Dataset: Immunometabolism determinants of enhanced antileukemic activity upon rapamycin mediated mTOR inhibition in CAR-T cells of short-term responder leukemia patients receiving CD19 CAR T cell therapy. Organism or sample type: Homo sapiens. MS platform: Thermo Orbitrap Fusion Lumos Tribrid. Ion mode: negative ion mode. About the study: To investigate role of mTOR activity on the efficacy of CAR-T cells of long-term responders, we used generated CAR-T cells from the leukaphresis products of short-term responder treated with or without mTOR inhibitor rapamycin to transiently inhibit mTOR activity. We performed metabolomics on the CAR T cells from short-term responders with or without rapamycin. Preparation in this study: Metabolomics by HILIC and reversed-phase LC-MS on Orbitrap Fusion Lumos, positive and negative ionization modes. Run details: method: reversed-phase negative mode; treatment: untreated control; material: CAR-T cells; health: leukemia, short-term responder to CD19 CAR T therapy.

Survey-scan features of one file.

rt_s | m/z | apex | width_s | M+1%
134 | 280.8799 | 9.9e4 | 7 | -
134 | 261.9725 | 9.5e4 | 8 | -
134 | 322.9935 | 9.4e4 | 6 | -
135 | 320.0626 | 4.6e5 | 7 | 13
135 | 210.9404 | 4.1e5 | 9 | -
135 | 302.0520 | 2.6e5 | 7 | 10
135 | 119.0322 | 2.6e5 | 6 | -
135 | 363.9954 | 1.9e5 | 8 | -
135 | 266.9698 | 1.3e5 | 10 | -
135 | 118.0257 | 1.0e5 | 5 | -
135 | 282.8769 | 9.6e4 | 6 | -
136 | 291.9827 | 1.7e5 | 5 | -
136 | 342.0446 | 1.4e5 | 8 | -
136 | 198.8084 | 9.4e4 | 28 | -
136 | 412.9356 | 9.0e4 | 8 | -
136 | 261.0531 | 2.8e5 | 5 | 12
136 | 204.9968 | 1.5e5 | 10 | -
136 | 176.9795 | 1.1e5 | 10 | -
137 | 277.8610 | 1.1e5 | 5 | -
137 | 279.8580 | 1.1e5 | 5 | -
138 | 241.8828 | 1.1e5 | 57 | -
138 | 261.9418 | 8.1e4 | 4 | -
139 | 341.1329 | 1.0e5 | 6 | -
141 | 188.9077 | 1.6e5 | 173 | -
141 | 161.8500 | 1.5e5 | 49 | -
141 | 267.8479 | 1.2e5 | 94 | -
141 | 342.8251 | 9.5e4 | 44 | -
141 | 209.8338 | 4.9e5 | 49 | -
141 | 125.8732 | 3.8e5 | 51 | -
141 | 227.8945 | 3.1e5 | 76 | -
141 | 241.8921 | 2.7e5 | 68 | -
141 | 219.8455 | 2.5e5 | 90 | -
141 | 127.8703 | 2.5e5 | 51 | -
141 | 197.9024 | 2.4e5 | 74 | -
141 | 261.8509 | 2.2e5 | 59 | 16
141 | 164.9571 | 2.1e5 | 126 | -
141 | 159.8602 | 1.8e5 | 46 | -
141 | 265.8509 | 1.7e5 | 90 | -
141 | 221.8425 | 1.6e5 | 80 | -
141 | 163.8975 | 1.5e5 | 47 | -
